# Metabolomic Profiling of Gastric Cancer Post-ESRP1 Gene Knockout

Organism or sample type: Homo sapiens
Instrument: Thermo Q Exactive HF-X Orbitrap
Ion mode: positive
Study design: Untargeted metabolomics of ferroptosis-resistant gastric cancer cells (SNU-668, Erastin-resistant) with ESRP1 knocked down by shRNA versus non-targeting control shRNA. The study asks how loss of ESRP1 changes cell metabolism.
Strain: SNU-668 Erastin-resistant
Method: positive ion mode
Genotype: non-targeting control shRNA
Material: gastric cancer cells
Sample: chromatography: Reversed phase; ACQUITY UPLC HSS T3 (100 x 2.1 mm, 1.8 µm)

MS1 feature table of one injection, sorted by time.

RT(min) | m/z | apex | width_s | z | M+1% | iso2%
2.79 | 376.171 | 1.7e6 | 6 | - | - | -
2.79 | 98.984 | 1.3e6 | 29 | - | - | -
2.79 | 274.646 | 1.0e6 | 3 | - | - | -
2.79 | 123.044 | 9.1e5 | 36 | - | - | -
2.79 | 114.074 | 1.1e7 | 4 | 1 | 5 | -
2.79 | 83.536 | 6.5e6 | 19 | - | - | -
2.79 | 79.055 | 9.8e5 | 36 | - | - | -
2.79 | 381.211 | 8.7e5 | 4 | - | - | -
2.80 | 279.158 | 4.7e6 | 244 | - | - | -
2.80 | 119.086 | 2.4e6 | 70 | - | - | -
2.80 | 85.102 | 2.0e6 | 18 | - | - | -
2.80 | 691.319 | 1.6e6 | 2 | - | - | -
2.80 | 443.977 | 1.4e6 | 6 | - | - | -
2.80 | 382.195 | 1.2e6 | 2 | - | - | -
2.80 | 368.144 | 1.0e6 | 3 | - | - | -
2.80 | 163.112 | 7.9e5 | 35 | - | - | -
2.81 | 103.112 | 8.2e6 | 21 | - | - | -
2.81 | 506.250 | 1.5e6 | 4 | 3 | 68 | -
2.81 | 332.181 | 1.2e6 | 4 | - | - | -
2.81 | 145.122 | 1.1e6 | 45 | - | - | -
2.81 | 343.197 | 9.5e5 | 8 | - | - | -
2.81 | 156.048 | 8.9e5 | 3 | - | - | -
2.81 | 159.969 | 8.5e5 | 9 | - | - | -
2.82 | 110.009 | 1.2e7 | 16 | - | - | -
2.82 | 149.023 | 1.1e7 | 311 | - | - | -
2.82 | 88.076 | 6.8e6 | 20 | - | - | -
2.82 | 199.169 | 2.4e6 | 305 | - | - | -
2.82 | 209.164 | 1.9e6 | 15 | - | - | -
2.82 | 548.936 | 1.5e6 | 6 | - | - | -
2.82 | 318.165 | 1.3e6 | 4 | - | - | -
2.83 | 249.157 | 3.1e6 | 14 | - | - | -
2.83 | 393.969 | 3.0e6 | 4 | 2 | 43 | -
2.83 | 524.957 | 2.6e6 | 5 | 3 | 99 | -
2.83 | 94.546 | 2.6e6 | 30 | - | - | -
2.83 | 412.455 | 1.2e6 | 5 | - | - | -
2.83 | 95.086 | 1.2e6 | 81 | - | - | -
2.83 | 124.041 | 1.1e6 | 11 | - | - | -
2.83 | 300.201 | 8.5e5 | 7 | - | - | -
2.83 | 223.063 | 7.6e5 | 28 | - | - | -
2.83 | 394.220 | 2.2e6 | 6 | - | - | -
2.83 | 412.204 | 1.4e6 | 7 | - | - | -
2.83 | 158.096 | 1.0e6 | 7 | - | - | -
2.83 | 283.174 | 9.9e5 | 6 | - | - | -
2.83 | 400.218 | 9.1e5 | 5 | - | - | -
2.83 | 314.207 | 7.8e5 | 4 | - | - | -
2.83 | 114.068 | 7.5e5 | 3 | - | - | -
2.84 | 549.270 | 1.3e6 | 5 | 3 | 98 | -
2.84 | 468.570 | 8.2e5 | 3 | - | - | -
2.84 | 272.233 | 7.5e5 | 12 | - | - | -
2.85 | 100.025 | 7.5e6 | 9 | - | - | -
2.85 | 180.102 | 7.1e6 | 3 | 1 | 11 | -
2.85 | 94.546 | 2.5e6 | 7 | - | - | -
2.85 | 154.036 | 1.4e6 | 2 | - | - | -
2.85 | 412.168 | 1.2e6 | 2 | - | - | -
2.85 | 92.053 | 7.7e5 | 4 | - | - | -
2.86 | 123.040 | 7.5e6 | 12 | - | - | -
2.86 | 596.982 | 3.3e6 | 6 | 3 | 110 | -
2.86 | 480.777 | 2.6e6 | 3 | 2 | 45 | -
2.86 | 448.239 | 2.5e6 | 7 | - | - | -
2.86 | 231.170 | 2.0e6 | 4 | - | - | -
2.86 | 411.954 | 1.6e6 | 5 | - | - | -
2.86 | 355.170 | 1.0e6 | 8 | 2 | 43 | -
2.86 | 114.074 | 9.9e6 | 6 | - | - | -
2.86 | 246.170 | 6.6e6 | 7 | - | - | -
2.86 | 390.186 | 1.8e6 | 4 | - | - | -
2.86 | 437.260 | 8.3e5 | 2 | - | - | -
2.87 | 447.988 | 2.8e6 | 5 | 2 | 54 | -
2.87 | 269.095 | 2.7e6 | 4 | - | - | -
2.87 | 413.208 | 2.4e6 | 3 | 2 | 40 | -
2.87 | 200.058 | 2.3e6 | 5 | - | - | -
2.87 | 199.996 | 1.5e6 | 8 | - | - | -
2.87 | 350.688 | 9.7e5 | 2 | - | - | -
2.88 | 102.092 | 8.9e6 | 5 | - | - | -
2.88 | 473.265 | 5.2e6 | 3 | 2 | 47 | -
2.88 | 114.093 | 2.0e6 | 1 | - | - | -
2.88 | 630.824 | 9.5e5 | 2 | - | - | -
2.89 | 115.095 | 1.1e7 | 6 | - | - | -
2.89 | 597.650 | 1.5e6 | 7 | - | - | -
2.90 | 362.191 | 1.0e6 | 7 | - | - | -
2.91 | 132.102 | 1.1e7 | 5 | - | - | -
2.92 | 529.789 | 6.1e6 | 3 | 2 | 57 | -
2.93 | 81.070 | 3.2e6 | 48 | - | - | -
2.93 | 114.087 | 1.2e6 | 3 | - | - | -
2.93 | 247.173 | 7.6e5 | 7 | - | - | -
2.94 | 494.007 | 5.2e6 | 11 | 2 | 67 | -
2.94 | 114.094 | 2.5e6 | 4 | - | - | -
2.94 | 286.175 | 1.7e6 | 6 | 1 | 17 | -
2.94 | 658.341 | 1.5e6 | 9 | 3 | 93 | -
2.94 | 114.097 | 1.3e6 | 5 | - | - | -
2.95 | 200.043 | 2.7e6 | 5 | - | - | -
2.95 | 395.407 | 1.6e6 | 8 | - | - | -
2.95 | 95.049 | 1.5e6 | 8 | - | - | -
2.95 | 114.087 | 1.3e6 | 5 | - | - | -
2.96 | 110.009 | 1.3e7 | 6 | - | - | -
2.96 | 83.086 | 5.1e6 | 67 | - | - | -
2.96 | 261.144 | 1.4e6 | 4 | - | - | -
2.97 | 88.076 | 6.4e6 | 3 | - | - | -
2.97 | 74.061 | 2.7e6 | 6 | - | - | -
2.97 | 82.014 | 5.6e6 | 2 | - | - | -
2.97 | 344.181 | 2.3e6 | 3 | - | - | -
2.97 | 84.067 | 1.8e6 | 12 | - | - | -
2.97 | 640.365 | 9.0e5 | 8 | - | - | -
2.97 | 222.079 | 8.8e5 | 3 | - | - | -
2.97 | 115.088 | 7.9e5 | 8 | - | - | -
2.98 | 494.257 | 5.1e6 | 10 | - | - | -
2.98 | 470.721 | 2.0e6 | 2 | 2 | 31 | -
2.98 | 494.759 | 1.5e6 | 10 | - | - | -
2.98 | 159.149 | 1.1e6 | 17 | - | - | -
2.98 | 124.041 | 1.1e6 | 8 | - | - | -
2.98 | 293.686 | 8.8e5 | 2 | - | - | -
2.99 | 395.607 | 1.7e6 | 11 | - | - | -
2.99 | 659.008 | 9.2e5 | 9 | - | - | -
2.99 | 200.036 | 8.6e5 | 2 | - | - | -
3.00 | 136.073 | 4.0e6 | 17 | - | - | -
3.00 | 326.207 | 1.1e6 | 7 | - | - | -
3.00 | 103.112 | 8.6e6 | 4 | - | - | -
3.00 | 395.808 | 1.2e6 | 11 | - | - | -
3.00 | 99.531 | 1.0e6 | 23 | - | - | -
3.00 | 155.081 | 8.1e5 | 13 | - | - | -
3.01 | 132.102 | 1.2e7 | 5 | - | - | -
3.01 | 123.040 | 8.5e6 | 5 | - | - | -
3.01 | 100.025 | 7.8e6 | 8 | - | - | -
3.01 | 82.014 | 6.4e6 | 5 | - | - | -
3.02 | 540.282 | 8.2e5 | 3 | - | - | -
3.03 | 88.076 | 6.1e6 | 3 | - | - | -
3.04 | 103.112 | 8.4e6 | 4 | - | - | -
3.04 | 344.227 | 1.2e6 | 3 | - | - | -
3.04 | 110.009 | 1.3e7 | 5 | - | - | -
3.04 | 123.040 | 8.7e6 | 2 | - | - | -
3.05 | 115.095 | 9.1e6 | 5 | - | - | -
3.05 | 88.076 | 6.6e6 | 3 | - | - | -
3.06 | 114.074 | 9.6e6 | 9 | - | - | -
3.06 | 83.536 | 6.0e6 | 5 | - | - | -
3.06 | 525.914 | 8.3e5 | 4 | - | - | -
3.07 | 85.085 | 1.3e7 | 3 | - | - | -
3.07 | 118.035 | 1.2e6 | 25 | - | - | -
3.07 | 149.048 | 1.2e6 | 23 | - | - | -
3.08 | 163.039 | 5.5e6 | 308 | - | - | -
3.08 | 138.049 | 1.3e6 | 40 | - | - | -
3.08 | 79.018 | 8.5e5 | 29 | - | - | -
3.08 | 202.016 | 8.4e5 | 31 | - | - | -
3.08 | 110.009 | 1.4e7 | 6 | - | - | -
3.08 | 123.040 | 9.1e6 | 4 | 1 | 14 | -
3.08 | 82.014 | 6.1e6 | 5 | - | - | -
3.08 | 365.228 | 8.6e5 | 3 | - | - | -
3.08 | 120.024 | 8.6e5 | 81 | - | - | -
3.09 | 358.196 | 1.9e6 | 4 | - | - | -
3.09 | 682.329 | 1.2e6 | 3 | 2 | 78 | -
3.10 | 88.076 | 6.1e6 | 4 | - | - | -
3.10 | 288.173 | 1.8e6 | 5 | 2 | 43 | -
3.11 | 103.112 | 8.1e6 | 4 | - | - | -
3.11 | 356.253 | 9.6e5 | 6 | - | - | -
3.11 | 74.033 | 1.4e6 | 19 | - | - | -
3.11 | 114.114 | 7.6e5 | 7 | - | - | -
3.12 | 114.096 | 8.0e5 | 9 | - | - | -
3.13 | 95.044 | 4.0e6 | 23 | - | - | -
3.14 | 102.092 | 9.8e6 | 14 | - | - | -
3.15 | 492.297 | 1.2e6 | 5 | 2 | 74 | -
3.15 | 114.074 | 9.3e6 | 14 | 1 | 5 | -
3.15 | 83.536 | 6.8e6 | 5 | - | - | -
3.15 | 124.041 | 1.5e6 | 7 | - | - | -
3.16 | 382.223 | 1.2e6 | 3 | 3 | 84 | -
3.17 | 139.030 | 1.0e6 | 3 | - | - | -
3.18 | 73.532 | 1.0e7 | 3 | - | - | -
3.18 | 156.057 | 1.5e6 | 4 | - | - | -
3.18 | 385.163 | 8.3e5 | 3 | 2 | 43 | -
3.18 | 190.089 | 1.9e6 | 5 | - | - | -
3.19 | 353.205 | 1.8e6 | 4 | 2 | 41 | -
3.20 | 102.092 | 9.8e6 | 4 | - | - | -
3.20 | 251.665 | 2.4e6 | 4 | 2 | 35 | -
3.21 | 82.014 | 6.0e6 | 4 | - | - | -
3.21 | 74.033 | 1.3e6 | 9 | - | - | -
3.21 | 563.608 | 1.1e6 | 3 | 3 | 86 | -
3.21 | 265.154 | 9.2e5 | 3 | - | - | -
3.22 | 95.044 | 5.0e6 | 8 | - | - | -
3.22 | 81.070 | 2.9e6 | 22 | - | - | -
3.22 | 388.253 | 1.2e6 | 3 | - | - | -
3.23 | 320.123 | 3.6e6 | 4 | 1 | 13 | -
3.23 | 354.238 | 1.5e6 | 8 | - | - | -
3.23 | 552.252 | 9.8e5 | 3 | 2 | 52 | -
3.24 | 103.561 | 5.3e6 | 28 | - | - | -
3.24 | 549.279 | 1.4e6 | 3 | 2 | 53 | -
3.25 | 402.228 | 2.3e6 | 3 | 2 | 47 | -
3.26 | 102.128 | 1.1e7 | 27 | - | - | -
3.26 | 450.760 | 2.1e6 | 3 | 2 | 63 | -
3.26 | 252.175 | 8.9e5 | 3 | - | - | -
3.26 | 136.076 | 8.0e5 | 26 | - | - | -
3.27 | 486.254 | 1.1e6 | 4 | - | - | -
3.27 | 182.103 | 8.5e5 | 26 | - | - | -
3.28 | 84.078 | 1.6e6 | 9 | - | - | -
3.29 | 73.532 | 1.0e7 | 5 | - | - | -
3.29 | 616.774 | 1.1e6 | 3 | 2 | 75 | -
3.29 | 742.726 | 9.7e5 | 2 | 3 | 77 | -
3.29 | 592.336 | 8.2e5 | 2 | - | - | -
3.31 | 532.260 | 1.6e6 | 3 | 1 | 28 | -
3.32 | 73.532 | 1.2e7 | 2 | - | - | -
3.33 | 503.962 | 1.2e6 | 4 | 3 | 89 | -
3.33 | 527.815 | 1.2e6 | 3 | 2 | 38 | -
3.33 | 289.161 | 1.1e6 | 5 | - | - | -
3.33 | 132.102 | 1.4e7 | 40 | - | - | -
